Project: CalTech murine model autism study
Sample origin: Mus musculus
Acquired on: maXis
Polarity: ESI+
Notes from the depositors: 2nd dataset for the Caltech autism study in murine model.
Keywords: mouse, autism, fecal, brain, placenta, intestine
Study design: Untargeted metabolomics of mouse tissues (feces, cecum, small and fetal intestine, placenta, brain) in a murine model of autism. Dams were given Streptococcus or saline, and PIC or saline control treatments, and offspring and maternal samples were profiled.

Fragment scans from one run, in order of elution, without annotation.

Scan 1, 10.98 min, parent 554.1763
(207.0339,10); (223.0616,46); (225.0430,32); (267.0002,11); (281.0500,16); (285.0078,12); (297.0797,20); (299.0592,32); (300.0634,13); (355.0696,53); (356.0672,12); (357.0646,11); (371.0983,100); (372.0987,21)

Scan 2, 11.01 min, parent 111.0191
(78.9982,29); (88.0038,100); (88.9996,19); (89.1101,7); (91.0069,17); (93.0035,15); (97.0090,40); (98.0021,26); (100.0123,68); (101.0137,33); (102.9473,18); (106.0166,14); (109.0168,48)

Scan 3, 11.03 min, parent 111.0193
(78.9976,80); (79.9970,26); (83.9989,14); (88.0034,100); (89.0016,21); (91.0054,21); (92.0064,15); (93.0015,13); (97.0080,72); (98.0048,16); (100.0119,93); (106.0136,18); (107.0112,18); (109.0149,31)

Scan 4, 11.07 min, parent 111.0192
(78.9975,46); (84.9974,14); (87.0019,20); (88.0030,100); (89.0007,27); (91.0088,16); (93.0009,12); (97.0080,45); (98.0007,44); (100.0112,98); (106.0143,45); (109.0185,23); (111.0184,15)

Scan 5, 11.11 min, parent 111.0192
(78.9970,41); (84.9919,14); (88.0021,100); (91.0067,15); (91.9049,18); (93.0025,12); (97.0089,51); (98.0072,13); (100.0122,55); (101.0089,28); (106.0147,24); (109.0169,95); (111.0190,14)

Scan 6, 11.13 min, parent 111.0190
(78.9967,20); (83.9953,10); (88.0021,85); (88.9985,15); (97.0083,100); (98.0077,9); (99.8646,8); (100.0121,62); (106.0160,11); (107.0225,7); (109.0134,14)

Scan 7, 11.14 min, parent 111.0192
(79.9979,13); (83.0605,8); (83.9982,26); (84.9913,7); (88.0045,25); (88.9981,24); (91.0032,11); (97.0090,64); (98.0029,29); (100.0123,100); (106.0151,31); (109.0184,21)

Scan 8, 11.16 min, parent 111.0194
(75.9435,21); (88.0037,93); (88.9996,18); (97.0093,100); (98.0059,82); (100.0131,33); (101.0058,19); (106.0154,16); (109.0153,72); (111.0154,16)

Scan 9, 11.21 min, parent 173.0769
(91.9003,4); (121.9574,8); (130.0551,18); (133.9193,14); (154.9342,8); (154.9667,8); (173.0767,100)

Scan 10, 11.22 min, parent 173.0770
(130.9305,8); (131.0545,7); (132.1009,10); (134.0797,5); (148.0787,7); (151.9415,13); (173.0790,100)

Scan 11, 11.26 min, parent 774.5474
(184.0724,100); (385.2760,51); (386.2831,27); (387.2903,9); (390.2891,14); (508.2842,9); (606.5630,9); (633.5268,16); (770.5723,11); (771.5135,9); (771.5536,10); (772.5788,19); (772.6298,13); (774.5474,78)

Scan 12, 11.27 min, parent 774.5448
(119.0858,9); (146.9810,9); (184.0714,100); (185.0741,12); (292.2894,9); (385.2703,53); (386.2797,27); (390.2774,17); (603.5494,10); (633.5236,14); (772.5093,12); (772.5740,9); (772.6093,9); (774.5516,62)

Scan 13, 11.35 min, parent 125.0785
(78.0300,14); (83.0563,13); (96.0420,16); (108.0150,18); (115.9599,28); (116.9696,12); (117.9568,13); (125.0790,100)

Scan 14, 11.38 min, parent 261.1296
(145.0676,9); (152.0566,9); (161.0370,10); (161.0942,6); (191.1008,9); (191.9417,8); (217.8879,6); (220.0033,7); (236.8967,19); (241.8947,11); (261.1298,100)

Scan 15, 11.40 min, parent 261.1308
(80.9446,5); (93.9558,6); (127.0474,10); (162.0966,10); (184.8868,7); (193.0434,10); (205.1304,7); (219.1560,5); (236.8737,6); (236.9742,6); (241.9736,8); (261.1292,100)

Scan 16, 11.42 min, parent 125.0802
(83.0565,11); (84.0413,15); (106.0229,10); (115.9578,23); (116.9779,11); (117.9563,15); (118.9653,15); (125.0791,100)

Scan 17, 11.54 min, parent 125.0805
(85.9465,8); (115.9621,25); (116.9750,15); (118.9664,13); (120.8615,7); (125.0805,100)

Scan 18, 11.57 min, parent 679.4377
(181.0997,10); (188.1031,17); (311.2998,14); (314.2641,9); (327.2031,11); (409.7479,11); (502.6555,10); (599.4475,10); (641.1948,18); (642.1996,12); (643.1732,10); (676.7477,10); (677.4615,13); (679.4424,100)

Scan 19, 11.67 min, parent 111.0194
(78.9977,55); (88.0046,43); (88.1158,5); (88.9907,19); (97.0097,100); (97.9991,31); (101.0111,15); (106.0108,25); (107.0124,13); (109.0182,62); (111.0173,22)

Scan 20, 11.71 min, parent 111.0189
(78.9943,19); (83.9972,28); (88.0035,27); (92.9982,15); (97.0077,100); (99.0111,11); (100.0109,19); (106.0147,17); (107.0163,23); (109.0182,35)

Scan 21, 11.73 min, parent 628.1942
(207.0314,26); (223.0630,54); (225.0434,28); (266.9973,20); (281.0510,28); (285.0073,26); (299.0605,33); (355.0678,64); (356.0689,19); (359.0234,17); (371.1010,100); (372.1004,34); (373.0986,13); (445.1193,30)

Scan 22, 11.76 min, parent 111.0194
(78.9975,13); (84.0551,13); (88.0028,100); (90.0024,13); (96.9190,8); (97.0089,49); (97.0709,8); (97.1365,11); (98.0054,14); (100.0104,30); (105.0025,13); (106.0159,28)

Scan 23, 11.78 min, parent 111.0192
(83.9932,22); (88.0033,100); (89.0034,63); (92.0024,33); (97.0066,34); (98.0079,30); (100.0103,82); (101.0079,64); (101.1396,12); (105.0042,23); (106.0142,12); (109.0162,28)

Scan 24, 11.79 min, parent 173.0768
(85.0742,9); (130.0620,6); (146.1187,11); (151.9395,5); (165.9703,7); (173.0755,100)

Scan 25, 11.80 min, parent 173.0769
(129.9648,5); (130.9304,5); (133.8244,12); (145.0619,9); (173.0774,100)

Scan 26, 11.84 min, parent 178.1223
(96.8993,9); (119.0467,26); (124.9269,13); (136.9270,12); (137.0785,7); (152.0150,10); (153.9412,6); (156.0570,3); (178.1234,100)

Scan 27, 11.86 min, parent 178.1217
(85.0501,12); (119.0495,10); (121.0735,10); (135.9187,5); (136.0754,9); (137.9248,7); (153.9342,8); (153.9539,10); (154.1125,6); (178.1245,100)

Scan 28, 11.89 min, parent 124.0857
(116.9697,3); (124.0864,100)

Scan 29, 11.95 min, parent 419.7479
(86.0943,41); (163.0146,28); (169.0069,34); (170.9948,48); (179.0107,28); (184.0706,100); (185.0138,32); (193.0127,23); (199.0015,22); (204.0154,24); (235.0950,36); (356.1784,27); (361.1680,43); (363.1712,27)

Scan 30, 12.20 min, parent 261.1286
(134.9990,8); (150.0934,3); (163.8946,10); (183.0967,7); (189.0939,5); (204.1042,7); (243.8979,6); (254.8892,7); (259.2769,6); (261.1281,100)
